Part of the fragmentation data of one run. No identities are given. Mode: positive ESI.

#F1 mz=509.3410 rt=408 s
(493.3747 265) (490.3787 968) (490.3559 673) (477.2890 380) (471.2787 220) (469.3434 337) (469.3207 471) (468.3147 572) (467.3073 999) (466.3713 245) (407.2953 220) (377.3287 290) (377.3098 450) (370.2556 220) (369.2429 543) (357.1291 236) (329.3701 236) (315.2487 311) (310.1679 216) (293.2235 535) (289.1357 232) (259.2400 212) (251.1792 634) (243.1500 290) (241.1420 356) (232.1344 660) (214.1283 253) (209.1209 220) (197.1311 240) (188.0723 299) (182.1236 269) (173.0636 269) (171.1014 332) (133.0858 406) (121.1014 220) (93.0721 216)

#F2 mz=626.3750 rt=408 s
(591.5090 21) (584.3870 25) (490.4168 24) (460.3384 30) (431.3247 28) (379.3170 35) (378.3217 300) (377.3207 854) (349.2393 30) (314.2680 30) (313.2807 66) (294.2253 25) (293.2351 41) (293.2226 101) (287.9857 26) (284.2451 23) (283.2462 24) (271.0951 27) (265.1965 22) (254.1977 21) (253.1954 121) (251.1827 136) (251.0742 85) (250.0688 999) (247.2336 31) (237.1649 39) (229.1421 29) (213.1639 44) (197.1359 42) (193.1159 24) (183.1225 26) (171.1136 23) (159.1217 26) (155.1418 33) (125.1360 24) (91.0499 31)

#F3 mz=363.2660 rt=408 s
(345.1514 198) (325.3295 425) (325.2105 228) (324.9949 257) (324.3377 742) (321.1089 910) (319.2570 267) (316.0869 683) (285.0933 969) (284.1115 297) (284.0899 399) (271.2511 999) (252.1875 564) (251.1768 594) (242.1739 900) (239.1834 228) (237.1615 336) (234.0769 317) (227.1884 475) (213.1660 205) (208.0755 267) (199.1461 821) (197.1452 564) (196.1287 327) (194.1181 148) (183.1181 386) (183.0665 485) (175.1080 158) (167.0771 574) (157.1042 238) (155.0801 238) (153.1019 366) (137.0581 257) (136.0821 623) (109.0958 900) (81.0676 287)

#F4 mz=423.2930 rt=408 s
(394.2816 493) (393.3200 303) (392.3050 252) (391.3116 319) (391.2909 576) (390.2861 260) (379.2989 491) (355.2236 333) (337.2170 312) (302.1962 257) (301.1807 779) (299.1640 507) (297.1889 234) (285.2528 259) (283.1703 452) (283.1566 257) (267.1466 452) (266.1634 302) (265.1587 316) (255.1389 310) (253.1544 244) (250.1621 234) (241.1579 337) (237.1699 239) (222.1317 315) (219.1037 299) (203.1775 260) (197.1371 337) (191.0673 455) (189.1601 284) (189.0865 282) (183.1204 409) (179.0990 648) (165.0893 999) (131.0774 230) (121.0998 402)

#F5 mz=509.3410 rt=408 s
(492.4048 83) (492.3626 154) (491.3709 193) (490.3637 409) (490.0566 88) (481.3308 178) (479.3558 79) (478.3739 549) (478.3375 99) (471.3293 182) (470.2255 141) (468.3092 137) (468.0883 84) (467.3040 137) (448.3362 97) (421.3863 82) (377.3137 201) (377.2963 90) (369.2296 111) (342.1897 83) (328.1869 102) (327.1880 102) (310.1890 144) (310.1751 432) (299.1871 88) (274.1380 87) (270.1491 139) (262.1081 159) (259.2348 156) (247.2418 150) (232.1332 999) (218.0867 177) (188.0726 294) (185.0889 103) (150.1244 105) (133.0778 83)

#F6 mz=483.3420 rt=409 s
(283.1744 916) (133.0869 999) (89.0586 603)

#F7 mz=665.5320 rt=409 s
(665.5331 999) (663.4760 7) (626.3801 16) (625.3854 8) (605.3821 5) (409.2944 10) (378.3246 9) (377.3169 45) (353.2672 21) (300.2897 16) (293.2301 10) (292.0855 15) (289.0377 6) (282.2837 6) (271.0770 7) (270.0735 21) (251.1862 8) (250.0677 32)

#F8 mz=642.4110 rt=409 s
(642.4030 215) (601.3946 34) (523.3055 20) (395.3645 27) (379.3153 37) (378.3266 199) (377.3187 456) (376.3118 24) (324.3226 23) (293.2298 41) (269.1306 24) (268.0990 24) (267.1036 33) (266.0994 506) (265.0654 34) (253.2004 28) (252.1865 27) (251.1701 40) (250.1002 25) (249.0954 98) (248.0913 999) (218.0792 31) (213.1594 24) (163.1492 25)

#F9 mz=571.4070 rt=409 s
(544.0846 413) (536.3544 678) (533.3686 330) (533.3456 466) (532.3604 782) (531.4030 923) (481.3144 271) (471.3655 836) (419.2452 673) (413.3483 429) (411.3302 483) (405.2063 483) (399.1905 288) (393.3130 438) (377.3087 282) (375.2991 351) (341.2794 999) (321.2334 320) (306.2062 331) (284.1956 402) (283.1784 456) (280.1088 266) (277.2220 271) (251.1772 282) (239.1505 277) (239.0681 304) (232.1288 440) (155.0820 358) (133.0863 822) (133.0767 257) (109.1011 255) (89.0552 664) (79.0546 563)

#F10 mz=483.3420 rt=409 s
(450.3430 474) (450.3063 505) (446.3036 439) (445.3236 399) (445.2907 263) (445.1688 501) (443.3050 443) (425.3069 313) (424.2684 376) (283.1742 533) (249.1522 443) (187.1123 302) (184.1341 264) (178.0988 282) (177.1112 541) (134.0824 266) (133.0842 286) (89.0603 999)

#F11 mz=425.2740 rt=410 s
(410.3094 363) (407.2887 528) (399.3673 855) (398.3607 968) (396.3543 496) (392.3141 745) (392.2935 999) (391.2933 342) (381.3199 560) (366.2877 849) (357.2501 410) (341.0184 342) (308.2104 332) (301.1826 314) (299.1998 439) (283.1678 349) (265.1516 376) (257.2227 308) (255.1355 363) (253.1616 619) (246.1627 342) (239.1759 527) (235.1513 482) (212.1250 322) (209.1864 335) (207.0983 384) (203.1757 589) (203.0551 325) (193.1534 315) (191.1783 551) (171.0830 373) (142.1227 374) (128.1082 431) (121.1010 335) (109.0663 335) (107.0813 393)

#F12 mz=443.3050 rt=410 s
(426.3107 502) (425.3081 530) (410.3118 720) (407.3086 430) (407.2799 159) (401.9827 207) (382.3073 192) (372.1186 180) (369.3178 261) (368.2943 214) (342.0169 347) (341.0197 999) (304.2601 223) (297.1841 309) (283.1755 169) (253.1134 162) (245.1502 180) (198.1394 209) (143.0871 164) (135.0790 221) (94.0703 191)

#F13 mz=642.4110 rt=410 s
(642.4181 361) (611.3856 22) (556.3453 28) (449.3278 21) (447.3293 43) (379.3172 48) (378.3296 89) (378.3148 100) (377.3178 418) (365.2076 22) (311.2988 21) (293.2276 104) (267.1124 62) (267.0955 35) (266.0999 999) (265.0661 26) (253.1967 58) (252.1794 40) (251.1766 48) (249.0946 113) (248.0910 841) (218.0821 32) (183.1163 28) (133.0888 52) (109.1035 28) (69.0722 22)

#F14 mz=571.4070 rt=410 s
(544.1564 204) (540.3452 278) (533.3557 204) (533.3170 999) (531.3575 199) (529.3543 500) (467.4511 263) (467.3498 258) (459.3176 376) (448.2524 226) (418.3078 440) (417.5080 193) (417.4030 322) (411.3377 285) (403.2276 451) (399.3087 424) (393.3017 274) (392.1762 328) (384.3096 322) (375.3075 279) (372.2632 328) (371.2321 263) (329.2101 209) (287.2043 226) (280.2346 424) (263.1380 301) (221.1363 306) (200.0811 263) (199.1076 365) (145.1033 268) (135.0429 215) (134.0927 215) (91.0750 349) (89.0580 306) (74.0664 252)

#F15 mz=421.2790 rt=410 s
(405.3155 127) (403.2939 119) (392.3008 186) (391.3238 178) (391.2977 999) (390.2925 120) (389.2831 657) (379.2964 177) (373.2845 125) (365.2834 775) (299.2032 110) (298.1951 205) (297.1838 527) (296.1730 165) (295.1647 225) (283.1689 105) (279.1688 119) (267.1706 291) (266.1638 253) (265.1614 420) (245.1550 115) (244.1493 158) (241.1629 162) (237.1687 124) (235.1586 125) (213.1216 125) (211.1478 217) (209.1278 401) (197.1265 107) (187.1185 110) (187.1057 127) (163.1499 383) (161.1320 150) (155.0896 106) (121.1027 267) (93.0738 164)

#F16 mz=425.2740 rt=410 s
(409.3283 233) (409.3123 204) (406.3529 272) (398.3601 168) (393.3150 245) (392.3013 999) (381.3172 222) (366.2787 216) (353.2428 589) (339.2256 167) (334.2553 171) (298.2224 165) (297.2255 240) (278.1992 246) (271.1643 199) (267.1746 199) (259.2434 236) (259.1674 217) (257.1845 240) (252.1442 288) (247.2411 290) (245.1418 212) (244.1530 167) (216.1456 234) (195.1762 266) (177.0896 221) (175.1389 221) (151.0772 173) (147.1111 213) (145.0992 209) (139.1131 185) (139.0776 181) (125.0968 207) (121.1065 448) (108.0881 321) (107.0838 257)

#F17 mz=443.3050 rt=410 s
(427.3830 195) (414.2827 204) (400.9961 186) (387.2033 494) (368.3016 186) (347.1843 202) (342.0186 329) (341.0146 999) (324.9963 181) (322.2144 179) (321.1967 214) (300.2019 228) (297.1223 193) (292.1884 202) (292.1223 188) (281.1424 188) (280.2129 207) (268.1728 188) (215.1469 202) (205.1168 258) (201.1221 237) (173.1362 193) (159.1166 397) (151.0717 223) (91.0522 176)

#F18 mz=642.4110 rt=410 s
(642.4136 318) (378.3230 133) (377.3197 490) (307.2451 24) (293.2264 87) (283.2345 26) (268.1120 20) (267.1039 97) (266.1012 999) (254.1969 24) (253.1963 81) (252.1805 23) (251.1795 86) (249.0922 30) (248.0896 361) (183.1198 41) (138.0198 20)

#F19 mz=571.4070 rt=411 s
(555.3841 216) (553.3563 160) (542.3911 170) (539.3469 121) (533.3195 170) (532.3934 116) (531.3624 114) (531.3474 112) (514.3015 211) (512.3336 129) (511.2964 170) (499.3322 206) (490.3770 219) (489.3621 157) (483.4173 209) (478.2567 206) (457.2945 129) (452.2881 258) (446.3334 178) (422.2299 131) (411.3153 128) (384.3273 116) (375.3067 247) (371.2240 448) (363.1662 232) (350.1666 121) (322.2672 121) (291.1262 118) (277.1275 144) (275.1965 237) (264.1314 185) (251.1833 155) (239.1403 134) (177.1204 147) (133.0876 999) (69.0690 221)

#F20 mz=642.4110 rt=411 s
(642.4122 297) (379.3269 27) (378.3225 148) (377.3208 619) (293.2264 97) (268.1042 22) (267.1043 121) (267.0929 48) (266.1000 999) (253.1925 39) (252.1817 25) (251.1783 48) (248.0914 192) (183.1158 37)

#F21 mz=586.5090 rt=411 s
(568.5087 34) (325.2933 72) (324.2900 320) (308.2896 46) (307.2818 233) (306.2794 999)

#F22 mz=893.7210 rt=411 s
(793.4777 278) (615.4552 773) (580.4871 391) (580.4380 349) (579.4462 999) (563.1599 517) (518.2056 425) (355.0578 272) (337.2322 575)

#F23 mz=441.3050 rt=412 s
(425.3341 195) (424.3621 280) (424.3333 286) (423.3208 179) (409.3083 470) (409.2963 182) (408.4068 157) (408.3233 262) (407.2901 181) (403.9861 157) (401.1216 147) (396.3318 292) (391.3061 222) (388.2211 283) (387.2347 146) (387.2088 963) (363.3120 270) (359.0297 150) (355.0900 155) (349.2894 159) (341.0119 999) (331.1482 284) (315.1896 187) (293.2416 173) (283.1694 167) (240.1406 323) (231.2145 187) (231.1390 232) (229.1580 238) (225.1196 151) (217.1374 298) (201.1599 179) (197.1246 145) (133.1007 185) (111.0842 195) (105.0680 176)

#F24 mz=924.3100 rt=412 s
(445.1334 25) (431.0845 51) (430.0941 100) (429.0881 337) (415.0345 26) (373.0989 20) (372.0948 27) (371.0993 110) (357.0850 37) (357.0638 91) (356.0692 308) (355.0698 999) (343.0099 45) (342.0170 156) (341.0181 450) (324.9882 22) (283.0492 24) (282.0631 27) (282.0476 30) (281.0517 252) (268.9941 21) (267.9987 43) (266.9976 184) (223.0644 51) (221.0847 56) (207.0330 52) (149.0455 27) (73.0480 47)

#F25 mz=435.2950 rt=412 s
(420.3145 295) (418.2650 236) (406.3223 339) (405.3147 999) (404.3053 230) (404.2870 278) (403.2986 660) (397.3120 863) (396.3064 306) (393.3179 295) (379.3022 462) (375.3005 437) (365.2812 208) (313.1755 298) (311.2022 371) (281.1910 234) (279.1807 444) (279.1578 221) (278.1694 222) (275.1801 230) (267.1813 306) (249.1465 201) (246.1340 438) (243.1776 427) (242.1379 279) (237.1673 200) (235.1528 225) (233.1316 403) (209.1347 289) (207.1168 301) (187.1089 503) (187.0768 202) (182.1095 219) (157.0990 264) (133.0863 221) (89.0582 334)

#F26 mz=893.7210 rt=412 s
(830.5371 168) (616.4789 195) (615.4591 999) (613.4823 157) (579.4252 302) (519.1953 210) (518.2063 393) (517.1973 210) (497.3361 137) (400.9843 154) (378.3208 131) (377.3058 215) (362.3034 134) (341.0180 163) (338.2310 160) (337.2326 153) (149.1337 134)

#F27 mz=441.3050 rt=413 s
(427.3757 95) (424.3288 177) (423.3456 106) (423.3176 140) (423.1719 112) (422.3503 165) (409.3201 91) (409.2996 159) (401.9714 82) (401.3283 258) (392.3030 91) (391.2971 139) (388.2266 137) (387.2215 329) (387.2025 999) (381.3156 100) (371.2334 101) (341.0362 95) (341.0181 306) (332.2571 101) (331.2563 107) (331.1394 108) (319.2848 102) (317.2062 97) (285.1833 230) (259.2466 112) (238.1630 94) (232.0461 80) (227.1777 81) (225.1287 102) (197.1412 82) (187.1486 82) (177.0931 132) (165.0962 126) (165.0875 321) (107.0892 111)

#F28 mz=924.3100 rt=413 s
(446.1228 22) (445.1090 21) (431.0942 43) (431.0740 34) (430.0852 148) (429.0872 283) (415.0360 28) (372.1012 34) (371.1012 112) (358.0679 24) (357.0679 139) (356.0699 281) (355.0697 999) (343.0144 107) (342.0175 175) (341.0183 472) (283.0479 22) (282.0493 102) (281.0511 317) (267.9988 55) (266.9979 230) (223.0650 72) (221.0863 47) (207.0313 61) (149.0454 27) (147.0653 32) (73.0484 62)

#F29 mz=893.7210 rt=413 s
(891.7205 170) (876.0667 172) (815.3243 177) (711.2847 179) (627.7107 186) (616.4599 524) (616.4385 193) (615.4636 999) (613.4431 257) (580.4379 221) (579.4799 366) (579.4330 353) (518.1944 445) (517.1949 294) (443.3564 207) (377.3158 329) (337.2313 571) (328.2745 174) (251.1704 183) (229.0456 200) (129.0693 468)

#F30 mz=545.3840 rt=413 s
(514.3574 38) (507.3799 45) (507.3451 333) (506.3575 84) (505.3552 70) (505.3125 58) (500.3365 50) (499.3380 152) (499.3219 131) (471.2904 53) (461.3254 62) (443.2798 45) (431.2896 45) (378.3137 126) (377.3129 767) (376.3130 999) (362.2916 42) (361.2676 40) (322.1238 42) (296.2599 51) (264.2664 41) (251.1733 167) (250.1660 144) (236.1585 76) (226.2609 51) (226.1696 46) (211.1531 39) (157.0417 38) (149.0938 38) (83.0803 43)

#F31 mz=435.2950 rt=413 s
(421.3134 305) (405.3090 484) (397.2985 382) (395.2845 281) (394.3246 410) (393.3156 999) (381.2985 286) (381.2852 497) (368.0839 237) (365.2815 342) (363.2943 284) (323.1953 305) (311.1952 240) (311.0562 322) (292.2041 382) (288.2332 251) (279.1779 298) (277.1506 227) (271.1692 220) (267.1643 325) (261.1194 305) (253.1503 295) (247.1400 220) (239.1470 339) (223.1520 261) (212.1550 220) (211.1437 237) (179.0861 257) (157.0991 433) (135.1101 227) (133.0832 413) (121.1073 251) (121.0945 223) (90.0648 342) (89.0654 421) (89.0557 261)

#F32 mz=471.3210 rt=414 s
(440.3211 92) (439.3203 397) (433.3285 50) (433.2965 44) (432.2943 229) (431.2911 999) (429.3299 30) (412.3268 152) (411.3239 463) (397.3130 20) (379.3113 36) (379.2906 27) (315.1957 26) (288.2014 23) (287.2038 75) (285.1867 25) (255.1723 74) (253.1573 31) (211.1485 20) (173.0980 31) (161.0928 41)

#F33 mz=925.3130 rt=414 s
(587.3131 26) (431.0905 56) (430.0907 129) (429.0906 405) (415.0377 37) (372.0951 68) (371.1013 162) (358.0689 50) (357.2412 20) (357.0673 251) (356.0712 337) (355.0691 999) (343.0147 65) (342.0137 149) (341.0190 522) (324.9844 24) (322.0522 21) (282.0501 79) (281.0510 399) (268.9829 29) (267.9976 64) (267.0003 215) (223.0569 25) (221.0841 33) (208.0333 24) (207.0343 62) (147.0658 25) (133.0096 31) (73.0479 27)

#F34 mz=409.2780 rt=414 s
(393.3207 258) (392.3020 536) (391.2999 999) (377.3057 138) (373.2870 133) (363.3088 133) (351.2741 622) (327.2741 129) (311.2711 126) (309.2214 155) (288.2009 121) (285.1909 203) (283.1648 219) (282.1929 139) (268.1796 301) (267.1784 775) (266.1729 138) (265.1685 203) (257.1578 137) (255.1716 289) (248.1555 127) (239.1781 429) (239.1405 145) (227.1414 119) (225.1238 173) (223.1435 117) (213.1284 327) (211.1458 364) (209.1315 216) (198.0936 121) (185.1364 161) (172.1227 119) (157.1012 134) (155.0877 243) (107.0919 119) (69.0715 133)

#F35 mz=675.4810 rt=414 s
(675.4811 999) (659.3145 26) (644.3669 18) (637.3687 20) (635.3900 19) (635.3545 14) (631.2580 21) (625.3741 25) (615.5022 21) (614.4758 102) (613.4734 47) (593.6226 15) (518.3046 41) (483.3922 20) (464.0865 16) (404.2851 31) (399.1908 22) (377.3031 26) (364.2527 14) (337.2926 42) (337.2643 16) (336.2745 14) (335.2236 37) (331.1778 15) (302.1277 15) (298.1342 18) (256.1317 17) (201.0528 24) (200.1607 55) (179.0753 15) (156.1402 42) (142.1216 27) (100.0755 39) (86.0600 16)

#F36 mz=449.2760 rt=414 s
(411.3138 66) (410.3103 213) (409.3102 999) (409.0932 34) (392.3054 68) (391.3021 142) (391.2886 63) (391.0747 55) (373.2826 44) (343.0089 39) (341.0096 38) (322.2240 20) (297.1786 25) (283.2505 43) (283.1852 22) (267.1691 24) (251.1856 43) (248.1464 32) (239.1535 42) (233.1366 24) (213.1619 32) (197.1301 21) (189.1187 20) (185.1326 21) (178.1723 24) (160.1187 23) (159.1160 28) (145.0997 22) (135.0813 25) (93.0723 26) (69.0661 20)

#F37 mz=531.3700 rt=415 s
(513.3513 23) (494.3319 59) (493.3277 999) (276.2675 85) (256.2747 21) (171.1018 30)

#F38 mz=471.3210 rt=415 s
(441.3223 48) (440.3279 175) (440.3081 56) (439.3222 806) (433.3314 56) (433.2979 33) (432.3330 71) (432.2964 203) (431.2950 832) (431.2612 42) (430.2816 45) (429.3399 40) (429.2772 38) (421.3168 47) (414.2974 44) (413.3307 161) (412.3273 358) (411.3240 999) (389.2752 32) (380.3123 43) (327.2294 56) (324.1527 32) (315.1906 60) (288.1980 31) (287.2027 96) (285.1886 143) (256.2014 83) (256.1821 41) (255.1715 194) (237.1643 66) (227.1476 47) (199.1514 31) (193.1245 48) (189.1229 39) (187.1140 37) (115.0759 31)

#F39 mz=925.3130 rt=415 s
(645.4645 24) (475.0273 28) (446.1302 21) (445.1263 24) (432.0866 33) (431.0832 62) (430.0880 114) (429.0901 190) (373.0966 32) (371.1081 36) (371.0873 26) (358.0757 34) (358.0618 37) (357.0665 170) (356.0701 242) (355.0703 999) (344.0141 21) (343.0146 59) (342.9995 22) (342.0184 129) (342.0063 50) (341.0174 349) (283.0464 43) (282.0468 53) (281.0522 325) (277.0562 56) (269.0015 48) (268.0033 27) (267.9910 59) (267.0004 59) (223.0686 20) (221.0780 21) (207.0328 110) (73.0476 45)

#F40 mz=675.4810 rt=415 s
(675.4855 999) (658.4228 48) (637.3766 47) (636.1705 36) (615.4915 32) (614.4868 122) (614.2886 37) (613.4873 46) (598.2747 31) (595.4336 31) (543.3597 32) (520.0702 31) (427.4136 38) (423.1919 29) (381.3122 48) (377.3183 344) (373.3491 42) (363.2543 152) (337.2891 45) (335.2524 65) (299.1396 29) (298.1040 28) (298.0626 28) (298.0445 66) (296.1414 35) (293.2297 39) (268.0757 30) (251.1971 46) (228.1548 50) (187.1525 28) (154.1218 60)

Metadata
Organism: Lecanicillium psalliotae
Instrument: Xevo TQ MS
Study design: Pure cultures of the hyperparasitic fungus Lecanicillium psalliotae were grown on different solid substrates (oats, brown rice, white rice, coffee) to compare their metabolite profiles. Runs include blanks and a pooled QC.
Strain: H35
Medium: brown rice
Title: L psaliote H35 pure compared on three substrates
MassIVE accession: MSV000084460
